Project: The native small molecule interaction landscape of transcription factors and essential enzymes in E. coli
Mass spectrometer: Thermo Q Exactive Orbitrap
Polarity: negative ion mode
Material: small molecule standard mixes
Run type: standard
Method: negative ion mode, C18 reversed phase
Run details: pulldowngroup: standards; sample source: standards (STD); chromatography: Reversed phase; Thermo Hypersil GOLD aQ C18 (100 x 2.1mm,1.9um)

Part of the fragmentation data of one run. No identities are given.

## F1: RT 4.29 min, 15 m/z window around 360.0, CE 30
355.1588: 0.346
326.9012: 0.829
310.9236: 0.237
308.8907: 0.441
307.6794: 0.158
296.0333: 0.152
280.8951: 0.339
264.9003: 1.000
254.9160: 0.173
248.4297: 0.168
236.9050: 0.902
220.9290: 0.255
196.9431: 0.461
183.0118: 0.393
178.9327: 0.188
174.9550: 0.443
146.9597: 0.655
96.9582: 0.220
91.7546: 0.136
59.0122: 0.158
57.0330: 0.230
55.9637: 0.134

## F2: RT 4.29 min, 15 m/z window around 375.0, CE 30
326.9012: 0.480
304.9147: 0.149
280.8959: 0.211
264.9009: 0.681
261.5591: 0.120
238.5433: 0.109
236.9060: 0.488
196.9435: 0.215
187.4558: 0.128
174.9547: 0.680
146.9600: 1.000
118.9650: 0.190
97.0646: 0.203
96.9585: 0.145
91.7613: 0.213
87.0068: 0.141
57.0331: 0.143
53.9010: 0.088

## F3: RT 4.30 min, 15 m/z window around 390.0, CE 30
330.8774: 0.294
325.1853: 0.544
270.3783: 0.227
264.9006: 0.405
262.9373: 0.331
245.0694: 0.227
232.9447: 0.203
210.9040: 0.453
205.3358: 0.205
174.9548: 0.351
148.9557: 0.365
146.9599: 1.000
118.9654: 0.259
113.0595: 0.230
104.9827: 0.199
102.9871: 0.199
99.0433: 0.235
95.9604: 0.201
95.3534: 0.182
81.0202: 0.204
59.0124: 0.269
57.0331: 0.429

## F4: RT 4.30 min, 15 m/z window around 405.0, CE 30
400.1222: 0.173
339.1978: 0.188
294.0761: 0.197
278.9155: 0.358
276.9176: 0.146
264.9008: 0.130
250.9192: 0.152
222.9259: 0.210
220.9281: 0.160
203.5938: 0.123
174.9552: 0.699
168.0446: 0.216
166.9240: 0.151
164.9266: 0.158
148.9560: 0.616
146.9600: 1.000
130.9828: 0.173
120.9605: 0.330
118.9649: 0.163
83.0125: 0.138
80.0541: 0.111
57.0331: 0.123

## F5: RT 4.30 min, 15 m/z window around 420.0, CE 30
417.2126: 0.098
394.8767: 0.097
366.8813: 0.097
326.9011: 0.303
320.9393: 0.079
320.0584: 0.095
308.8897: 0.124
304.9149: 0.134
285.0657: 0.104
280.8951: 0.164
264.9007: 0.262
174.9551: 0.875
164.9260: 0.175
158.9770: 0.129
146.9599: 1.000
138.9280: 0.088
136.9310: 0.126
130.9826: 0.102
119.1645: 0.080
118.9651: 0.157
96.9585: 0.146
91.7623: 0.123

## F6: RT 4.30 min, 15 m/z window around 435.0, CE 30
434.8701: 0.073
410.8539: 0.098
382.8592: 0.141
372.8743: 0.038
354.8616: 0.070
340.9156: 0.049
311.1695: 0.091
310.8739: 0.090
304.9134: 0.225
286.0877: 0.117
280.8956: 0.040
264.9007: 0.123
236.9063: 0.076
199.3489: 0.039
174.9550: 0.924
164.9259: 0.044
161.0235: 0.082
150.9530: 0.040
146.9600: 1.000
118.9653: 0.109
113.0596: 0.042
96.9580: 0.040

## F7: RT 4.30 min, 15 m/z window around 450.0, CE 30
420.2574: 0.140
339.1994: 0.181
328.8823: 0.134
326.9006: 0.167
326.1898: 0.168
325.1817: 0.695
302.3384: 0.137
264.9021: 0.347
236.9049: 0.181
183.0109: 0.250
174.9553: 0.713
148.9555: 0.145
146.9599: 1.000
120.2940: 0.131
118.9649: 0.149
87.0076: 0.206
63.0445: 0.114
62.2001: 0.107
61.9034: 0.128
60.0072: 0.113
59.0122: 0.155
57.0331: 0.174

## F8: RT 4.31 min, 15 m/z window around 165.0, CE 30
163.8390: 0.112
163.0750: 0.044
160.9342: 0.033
154.9463: 0.033
150.0311: 0.031
146.9599: 0.058
142.9237: 0.050
138.9279: 0.087
136.9310: 0.243
132.9803: 0.135
130.9822: 0.165
118.9649: 0.147
117.9272: 0.038
117.0696: 0.061
116.9272: 0.345
108.9360: 0.044
104.9852: 0.069
102.9872: 0.149
68.9943: 1.000

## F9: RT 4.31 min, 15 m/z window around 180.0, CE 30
174.9548: 0.058
150.9527: 0.037
146.9599: 1.000
125.0959: 0.045
118.9649: 0.548

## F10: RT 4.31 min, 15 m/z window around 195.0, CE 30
194.0812: 0.158
183.1015: 0.345
168.9616: 0.068
155.1067: 0.035
153.9125: 0.039
140.1148: 0.091
139.1115: 1.000
137.0957: 0.032
111.0802: 0.064
61.9869: 0.091
59.0123: 0.035
58.9931: 0.064
57.0330: 0.051

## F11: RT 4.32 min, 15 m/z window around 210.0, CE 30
207.1374: 0.138
207.0111: 0.097
204.0297: 0.160
197.9909: 0.205
186.9145: 0.049
182.9618: 0.193
181.9653: 0.201
180.9650: 1.000
178.9103: 0.063
172.0032: 0.054
162.9538: 0.121
159.0072: 0.071
152.9697: 0.184
144.0078: 0.518
142.9236: 0.212
141.9275: 0.054
134.9591: 0.099
131.0122: 0.049
118.9644: 0.083
116.9270: 0.087
59.0123: 0.062
57.0330: 0.056

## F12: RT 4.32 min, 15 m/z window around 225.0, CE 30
224.9384: 0.134
223.0948: 0.107
223.0275: 0.123
221.1540: 0.228
219.0260: 0.326
218.0310: 0.232
198.9388: 0.192
196.9424: 1.000
194.9810: 0.194
194.9043: 0.103
181.1588: 0.118
180.9650: 0.189
180.9276: 0.104
178.9320: 0.316
152.9323: 0.091
142.9234: 0.158
132.9806: 0.092
130.9823: 0.130
115.9193: 0.116
97.0642: 0.083
59.0123: 0.100
57.0330: 0.089

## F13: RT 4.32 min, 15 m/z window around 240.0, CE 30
240.0708: 0.142
239.0671: 0.900
225.1493: 0.262
212.9548: 0.104
212.9365: 0.130
210.9581: 0.326
207.0411: 0.225
196.9429: 0.611
194.9261: 0.184
181.1580: 0.353
178.9331: 0.168
177.0911: 0.103
174.9546: 0.707
153.9123: 0.105
151.0753: 0.222
146.9598: 1.000
118.9648: 0.239
116.9272: 0.205
103.0001: 0.189
87.0071: 0.313
59.0123: 0.182
57.0331: 0.130

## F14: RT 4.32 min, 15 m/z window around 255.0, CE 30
255.2322: 1.000
255.1960: 0.349
253.1803: 0.325
238.8995: 0.264
218.0299: 0.119
213.0066: 0.161
212.9005: 0.248
210.9043: 0.489
195.1740: 0.132
174.9547: 0.142
148.9562: 0.123
146.9602: 0.273
132.9777: 0.111
131.0123: 0.486
130.0159: 0.650
129.0194: 0.246
120.9605: 0.124
116.9276: 0.105
115.9193: 0.220
104.9827: 0.192
102.9875: 0.194
87.0074: 0.108

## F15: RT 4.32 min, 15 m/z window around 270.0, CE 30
270.2072: 0.327
265.1471: 0.346
248.9245: 0.157
243.0545: 0.214
174.9551: 0.577
167.0339: 0.447
158.9776: 0.156
146.9599: 1.000
138.9274: 0.236
136.9309: 0.140
134.0361: 0.307
132.9794: 0.138
131.0123: 0.227
130.9823: 0.262
127.1116: 0.191
123.0438: 0.229
121.0278: 0.313
118.9648: 0.422
113.0961: 0.131
96.9587: 0.461
81.0330: 0.146
57.0332: 0.130

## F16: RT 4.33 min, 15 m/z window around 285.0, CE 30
285.0683: 0.065
285.0393: 0.192
283.2634: 0.138
257.0697: 0.083
250.9185: 0.044
174.9549: 0.643
169.0480: 0.119
168.0443: 1.000
164.9258: 0.039
160.9754: 0.074
158.9772: 0.189
148.9558: 0.146
146.9599: 0.878
140.0492: 0.057
136.9310: 0.045
132.9801: 0.148
131.9831: 0.048
130.9823: 0.343
120.9606: 0.163
118.9648: 0.153
109.0278: 0.044
102.9871: 0.095

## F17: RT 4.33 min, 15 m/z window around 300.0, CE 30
297.1526: 0.055
221.1529: 0.033
183.0110: 0.032
174.9550: 0.745
164.9259: 0.053
146.9599: 1.000
136.9312: 0.064
118.9648: 0.145
96.9585: 0.033

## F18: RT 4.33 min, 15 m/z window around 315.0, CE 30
313.1656: 0.060
313.1116: 0.074
312.1715: 0.204
311.2240: 0.054
311.1683: 1.000
266.9334: 0.043
247.0770: 0.037
236.9065: 0.051
196.9429: 0.046
191.9452: 0.035
184.0167: 0.102
183.0109: 0.666
180.9648: 0.043
178.9476: 0.039
174.9548: 0.103
150.9534: 0.060
146.9598: 0.231
96.9586: 0.088
91.7562: 0.045
87.0071: 0.038
61.9868: 0.057
57.0331: 0.040

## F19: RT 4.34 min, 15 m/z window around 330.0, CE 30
327.1818: 0.051
326.1870: 0.244
325.1837: 1.000
198.0335: 0.031
197.0268: 0.042
185.0074: 0.035
184.0175: 0.129
183.0110: 0.711
146.9598: 0.076
68.9941: 0.031

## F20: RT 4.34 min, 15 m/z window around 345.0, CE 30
341.1997: 0.085
340.2032: 0.237
339.1994: 1.000
310.9248: 0.061
266.9334: 0.035
197.0268: 0.037
185.0070: 0.034
184.0152: 0.103
183.0110: 0.665
180.9645: 0.042
146.9599: 0.065

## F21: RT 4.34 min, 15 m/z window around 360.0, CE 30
355.1588: 0.167
327.9065: 0.144
326.9015: 0.778
310.9239: 0.145
308.8906: 0.415
280.8961: 0.375
266.9323: 0.140
264.9001: 1.000
254.9157: 0.145
254.8735: 0.157
236.9057: 0.830
224.9393: 0.133
196.9429: 0.650
186.9128: 0.119
183.0119: 0.136
178.9322: 0.242
175.1396: 0.119
174.9552: 0.391
164.9264: 0.165
159.1652: 0.121
146.9602: 0.595
136.9311: 0.179

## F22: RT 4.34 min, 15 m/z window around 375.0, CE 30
374.1864: 0.109
373.1838: 0.401
212.0655: 0.042
211.0744: 0.128
210.0712: 1.000
195.0480: 0.044
146.9598: 0.042

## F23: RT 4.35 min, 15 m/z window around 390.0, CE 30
369.1128: 0.336
351.2486: 0.292
341.1185: 0.368
339.1978: 0.265
330.8779: 0.312
325.1841: 0.541
264.9009: 0.343
262.9378: 0.320
253.2951: 0.253
222.9241: 0.265
210.9045: 0.279
174.9552: 0.704
148.9559: 0.417
146.9600: 1.000
120.9616: 0.318
108.0203: 0.425
97.0639: 0.246
91.7551: 0.317
87.0074: 0.345
57.0332: 0.534
54.5216: 0.195

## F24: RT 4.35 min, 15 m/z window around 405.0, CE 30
400.1178: 0.363
373.1849: 0.145
339.2007: 0.307
327.6670: 0.139
294.0771: 0.199
278.9151: 0.260
250.9194: 0.190
222.9248: 0.331
210.0720: 0.249
174.9544: 0.904
168.0446: 0.401
164.9258: 0.175
148.9555: 0.612
146.9599: 1.000
136.9310: 0.151
130.9824: 0.211
128.9035: 0.136
120.9607: 0.373
118.9654: 0.212
113.0591: 0.137
97.0644: 0.189
87.0070: 0.150

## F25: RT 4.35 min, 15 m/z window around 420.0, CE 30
417.2101: 0.095
366.8813: 0.129
338.8879: 0.106
326.9016: 0.209
308.8911: 0.117
304.9135: 0.086
289.0537: 0.094
280.8959: 0.134
264.9008: 0.318
236.9060: 0.063
174.9547: 1.000
171.0685: 0.064
164.9261: 0.156
158.9772: 0.118
147.9638: 0.061
146.9599: 0.931
136.9307: 0.064
130.9824: 0.075
118.9651: 0.121
96.9588: 0.124
87.0072: 0.086
57.0331: 0.079

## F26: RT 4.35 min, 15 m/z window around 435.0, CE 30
434.8716: 0.039
410.8532: 0.083
400.8679: 0.038
382.8586: 0.118
376.9916: 0.033
354.8640: 0.084
326.9014: 0.067
312.1737: 0.034
311.1682: 0.065
310.8755: 0.036
304.9135: 0.164
280.8963: 0.056
264.9012: 0.108
236.9049: 0.043
210.0719: 0.036
190.5162: 0.032
174.9550: 0.757
146.9600: 1.000
118.9650: 0.064
91.7612: 0.044
87.0074: 0.054
57.0330: 0.036

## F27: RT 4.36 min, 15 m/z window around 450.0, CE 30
424.8644: 0.214
402.4278: 0.132
382.8578: 0.179
339.2027: 0.172
326.9022: 0.185
325.1850: 0.358
268.6849: 0.140
264.9016: 0.260
236.9072: 0.159
194.9081: 0.135
189.5324: 0.120
187.2287: 0.153
183.0110: 0.195
174.9556: 0.533
146.9599: 1.000
138.7983: 0.131
118.9645: 0.153
107.6369: 0.120
97.0643: 0.177
89.8174: 0.144
87.0073: 0.152
75.2907: 0.125

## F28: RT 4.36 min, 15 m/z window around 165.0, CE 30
163.8391: 0.108
163.0752: 0.043
160.9343: 0.040
146.9599: 0.070
142.9236: 0.057
138.9281: 0.092
136.9310: 0.282
132.9803: 0.162
130.9822: 0.193
118.9648: 0.179
117.9273: 0.051
117.0694: 0.049
116.9271: 0.334
108.9361: 0.041
104.9854: 0.071
102.9872: 0.158
68.9943: 1.000

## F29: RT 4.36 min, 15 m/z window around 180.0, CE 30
174.9550: 0.065
146.9600: 1.000
125.0958: 0.051
118.9649: 0.561

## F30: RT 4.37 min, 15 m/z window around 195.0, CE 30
194.0813: 0.078
184.1047: 0.046
183.1017: 0.354
168.9616: 0.104
160.9756: 0.046
153.9123: 0.056
140.1150: 0.089
139.1115: 1.000
135.0433: 0.038
125.0956: 0.039
120.0441: 0.034
111.0799: 0.072
61.9870: 0.096
59.0122: 0.034
58.9932: 0.093
57.0333: 0.081
